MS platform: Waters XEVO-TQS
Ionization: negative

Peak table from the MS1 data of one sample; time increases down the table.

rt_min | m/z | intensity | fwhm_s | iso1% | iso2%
12.71 | 119.970 | 1.1e6 | 29 | - | -
12.71 | 256.847 | 9.9e5 | 32 | - | -
12.71 | 256.975 | 8.3e5 | 24 | - | -
12.75 | 133.030 | 3.3e6 | 37 | - | -
12.75 | 175.157 | 3.1e6 | 40 | - | -
12.75 | 292.761 | 2.8e6 | 34 | - | -
12.75 | 151.981 | 1.6e6 | 29 | - | -
12.75 | 233.736 | 9.1e5 | 16 | - | -
12.80 | 194.940 | 1.7e6 | 84 | - | -
12.80 | 220.868 | 1.3e6 | 24 | - | -
12.80 | 140.841 | 1.2e6 | 24 | - | -
12.80 | 173.749 | 1.2e6 | 21 | - | -
12.80 | 137.000 | 1.1e6 | 18 | - | -
12.80 | 179.126 | 1.1e6 | 24 | - | -
12.80 | 216.835 | 1.0e6 | 45 | - | -
12.80 | 154.414 | 1.0e6 | 21 | - | -
12.80 | 95.897 | 9.9e5 | 13 | - | -
12.80 | 98.202 | 8.9e5 | 32 | - | -
12.80 | 137.256 | 6.4e5 | 11 | - | -
12.84 | 254.990 | 2.0e6 | 26 | - | -
12.84 | 117.409 | 1.4e6 | 26 | - | -
12.84 | 96.665 | 9.6e5 | 45 | - | -
12.84 | 58.506 | 7.9e5 | 16 | - | -
12.89 | 176.886 | 2.1e6 | 18 | - | -
12.89 | 136.808 | 1.7e6 | 24 | - | -
12.89 | 83.092 | 1.4e6 | 42 | - | -
12.89 | 96.089 | 1.0e6 | 26 | - | -
12.89 | 178.934 | 8.9e5 | 24 | - | -
12.93 | 194.876 | 1.9e6 | 32 | - | -
12.93 | 283.350 | 1.6e6 | 53 | - | -
12.93 | 76.881 | 1.4e6 | 40 | - | -
12.93 | 96.601 | 8.7e5 | 29 | - | -
12.93 | 282.966 | 5.9e5 | 13 | - | -
12.97 | 165.106 | 1.8e6 | 53 | - | -
12.97 | 174.517 | 1.5e6 | 45 | - | -
12.97 | 125.028 | 1.4e6 | 16 | - | -
12.97 | 157.231 | 9.9e5 | 21 | - | -
12.97 | 106.141 | 9.4e5 | 26 | - | -
12.97 | 149.676 | 8.4e5 | 24 | - | -
12.97 | 73.104 | 8.0e5 | 24 | - | -
12.97 | 163.185 | 6.9e5 | 21 | - | -
13.02 | 196.668 | 3.0e6 | 16 | - | -
13.02 | 283.414 | 1.6e6 | 29 | - | -
13.02 | 167.154 | 1.5e6 | 24 | - | -
13.02 | 149.100 | 1.2e6 | 18 | - | -
13.02 | 93.144 | 1.2e6 | 21 | - | -
13.02 | 201.022 | 1.1e6 | 24 | - | -
13.02 | 194.555 | 1.0e6 | 32 | - | -
13.02 | 174.069 | 9.7e5 | 40 | - | -
13.02 | 195.196 | 8.1e5 | 26 | - | -
13.06 | 174.453 | 1.7e6 | 24 | - | -
13.06 | 173.428 | 1.6e6 | 37 | - | -
13.06 | 258.959 | 1.3e6 | 45 | - | -
13.06 | 134.759 | 1.1e6 | 21 | - | -
13.06 | 98.009 | 9.6e5 | 21 | - | -
13.06 | 82.900 | 9.2e5 | 11 | - | -
13.06 | 150.893 | 8.1e5 | 16 | - | -
13.10 | 96.153 | 1.3e6 | 13 | - | -
13.10 | 158.639 | 1.2e6 | 18 | - | -
13.10 | 64.844 | 1.2e6 | 24 | - | -
13.10 | 140.969 | 1.2e6 | 26 | - | -
13.10 | 83.156 | 9.5e5 | 26 | - | -
13.10 | 311.133 | 8.4e5 | 29 | - | -
13.10 | 234.120 | 7.8e5 | 26 | - | -
13.15 | 292.953 | 2.6e6 | 16 | - | -
13.15 | 174.005 | 1.6e6 | 24 | - | -
13.15 | 293.081 | 1.6e6 | 26 | - | -
13.15 | 293.145 | 1.6e6 | 29 | - | -
13.15 | 133.351 | 1.3e6 | 29 | - | -
13.15 | 196.476 | 8.2e5 | 18 | - | -
13.15 | 76.753 | 8.1e5 | 21 | - | -
13.19 | 58.570 | 4.0e6 | 47 | - | -
13.19 | 173.300 | 3.9e6 | 21 | - | -
13.19 | 155.246 | 2.8e6 | 13 | - | -
13.19 | 232.967 | 2.6e6 | 45 | - | -
13.19 | 232.455 | 2.1e6 | 26 | - | -
13.19 | 216.771 | 1.6e6 | 55 | - | -
13.19 | 135.143 | 1.2e6 | 26 | - | -
13.19 | 310.877 | 1.1e6 | 34 | - | -
13.19 | 73.040 | 1.1e6 | 21 | - | -
13.19 | 371.052 | 9.4e5 | 26 | - | -
13.24 | 155.823 | 2.1e6 | 13 | - | -
13.24 | 155.310 | 2.1e6 | 84 | - | -
13.24 | 156.015 | 1.5e6 | 21 | - | -
13.24 | 64.652 | 1.4e6 | 18 | - | -
13.24 | 99.162 | 1.3e6 | 16 | - | -
13.24 | 283.158 | 1.2e6 | 18 | - | -
13.24 | 156.143 | 1.2e6 | 79 | - | -
13.24 | 172.340 | 1.1e6 | 53 | - | -
13.24 | 95.705 | 1.0e6 | 21 | - | -
13.24 | 152.877 | 7.8e5 | 21 | - | -
13.28 | 96.857 | 1.1e6 | 34 | - | -
13.28 | 155.694 | 9.1e5 | 42 | - | -
13.28 | 255.502 | 7.9e5 | 26 | - | -
13.32 | 233.031 | 3.1e6 | 58 | - | -
13.32 | 164.850 | 2.1e6 | 29 | - | -
13.32 | 65.997 | 1.7e6 | 45 | - | -
13.32 | 254.734 | 1.5e6 | 26 | - | -
13.32 | 217.091 | 1.4e6 | 45 | - | -
13.32 | 216.707 | 1.3e6 | 40 | - | -
13.32 | 134.887 | 1.3e6 | 61 | - | -
13.32 | 267.089 | 1.2e6 | 29 | - | -
13.32 | 215.106 | 1.1e6 | 26 | - | -
13.32 | 283.094 | 1.1e6 | 18 | - | -
13.32 | 256.590 | 8.6e5 | 21 | - | -
13.37 | 174.645 | 2.9e6 | 29 | - | -
13.37 | 234.888 | 2.0e6 | 21 | - | -
13.37 | 178.678 | 1.9e6 | 13 | - | -
13.37 | 111.134 | 1.3e6 | 18 | - | -
13.37 | 95.769 | 1.1e6 | 53 | - | -
13.41 | 65.805 | 2.1e6 | 16 | - | -
13.41 | 283.286 | 2.1e6 | 29 | - | -
13.41 | 96.729 | 1.5e6 | 58 | - | -
13.41 | 65.165 | 1.4e6 | 55 | - | -
13.41 | 258.767 | 1.3e6 | 42 | - | -
13.41 | 66.253 | 1.3e6 | 37 | - | -
13.41 | 154.414 | 1.3e6 | 26 | - | -
13.41 | 217.219 | 1.3e6 | 37 | - | -
13.41 | 233.288 | 1.2e6 | 55 | - | -
13.41 | 164.722 | 1.2e6 | 61 | - | -
13.41 | 177.014 | 1.0e6 | 40 | - | -
13.46 | 282.966 | 1.5e6 | 24 | - | -
13.46 | 158.768 | 1.2e6 | 32 | - | -
13.46 | 167.218 | 1.2e6 | 50 | - | -
13.46 | 95.384 | 1.0e6 | 18 | - | -
13.46 | 137.064 | 1.0e6 | 26 | - | -
13.46 | 96.985 | 9.4e5 | 21 | - | -
13.50 | 132.582 | 1.5e6 | 40 | - | -
13.50 | 165.170 | 1.4e6 | 40 | - | -
13.50 | 283.030 | 1.4e6 | 47 | - | -
13.50 | 179.190 | 1.1e6 | 45 | - | -
13.50 | 199.037 | 9.2e5 | 11 | - | -
13.50 | 156.207 | 8.0e5 | 21 | - | -
13.50 | 214.914 | 8.0e5 | 24 | - | -
13.50 | 200.958 | 7.8e5 | 13 | - | -
13.54 | 116.769 | 3.3e6 | 13 | - | -
13.54 | 65.869 | 1.9e6 | 32 | - | -
13.54 | 174.197 | 1.5e6 | 116 | - | -
13.54 | 97.113 | 1.5e6 | 66 | - | -
13.54 | 78.674 | 1.3e6 | 24 | - | -
13.54 | 283.414 | 1.1e6 | 11 | - | -
13.59 | 66.189 | 2.7e6 | 29 | - | -
13.59 | 66.125 | 2.5e6 | 21 | - | -
13.59 | 156.975 | 2.3e6 | 26 | - | -
13.59 | 64.909 | 2.0e6 | 26 | - | -
13.59 | 136.872 | 1.5e6 | 29 | - | -
13.59 | 283.350 | 1.1e6 | 24 | - | -
13.59 | 83.028 | 9.5e5 | 24 | - | -
13.59 | 256.783 | 6.4e5 | 26 | - | -
13.63 | 233.224 | 3.0e6 | 13 | - | -
13.63 | 292.889 | 2.6e6 | 45 | - | -
13.63 | 292.825 | 2.4e6 | 18 | - | -
13.63 | 292.569 | 2.4e6 | 21 | - | -
13.63 | 65.677 | 2.2e6 | 26 | - | -
13.63 | 135.079 | 1.7e6 | 21 | - | -
13.63 | 96.153 | 1.3e6 | 18 | - | -
13.63 | 156.783 | 1.3e6 | 66 | - | -
13.63 | 235.144 | 1.3e6 | 32 | - | -
13.63 | 122.082 | 1.2e6 | 45 | - | -
13.63 | 293.145 | 1.2e6 | 24 | - | -
13.63 | 165.234 | 1.1e6 | 29 | - | -
13.63 | 155.758 | 9.0e5 | 50 | - | -
13.68 | 255.310 | 1.7e6 | 37 | - | -
13.68 | 195.068 | 1.1e6 | 26 | - | -
13.68 | 64.844 | 1.0e6 | 26 | - | -
13.68 | 149.036 | 9.9e5 | 16 | - | -
13.68 | 119.265 | 9.4e5 | 37 | - | -
13.68 | 159.024 | 8.9e5 | 32 | - | -
13.68 | 175.861 | 8.5e5 | 18 | - | -
13.72 | 282.902 | 1.7e6 | 45 | - | -
13.72 | 165.298 | 1.4e6 | 16 | - | -
13.72 | 293.081 | 1.4e6 | 37 | - | -
13.72 | 96.665 | 7.6e5 | 29 | - | -
13.72 | 234.824 | 7.5e5 | 18 | - | -
13.76 | 233.800 | 1.1e6 | 32 | - | -
13.76 | 255.438 | 9.2e5 | 18 | - | -
13.76 | 139.049 | 8.8e5 | 18 | - | -
13.76 | 194.491 | 7.8e5 | 26 | - | -
13.81 | 255.246 | 2.4e6 | 34 | - | -
13.81 | 156.847 | 1.6e6 | 74 | - | -
13.81 | 140.969 | 1.3e6 | 13 | - | -
13.81 | 158.832 | 1.1e6 | 26 | - | -
13.81 | 310.685 | 6.1e5 | 18 | - | -
13.85 | 116.704 | 4.1e6 | 11 | - | -
13.85 | 116.576 | 2.7e6 | 18 | - | -
13.85 | 167.026 | 1.7e6 | 13 | - | -
13.85 | 117.409 | 1.5e6 | 37 | - | -
13.85 | 97.049 | 1.5e6 | 32 | - | -
13.85 | 172.148 | 1.2e6 | 32 | - | -
13.85 | 107.933 | 1.0e6 | 29 | - | -
13.85 | 140.905 | 9.1e5 | 16 | - | -
13.85 | 171.188 | 8.8e5 | 21 | - | -
13.85 | 95.897 | 7.1e5 | 24 | - | -
13.90 | 154.606 | 3.3e6 | 18 | - | -
13.90 | 196.540 | 2.0e6 | 26 | - | -
13.90 | 134.055 | 1.4e6 | 34 | - | -
13.90 | 58.506 | 1.4e6 | 34 | - | -
13.90 | 134.951 | 9.2e5 | 18 | - | -
13.90 | 178.998 | 9.1e5 | 18 | - | -
13.90 | 132.198 | 7.5e5 | 37 | - | -
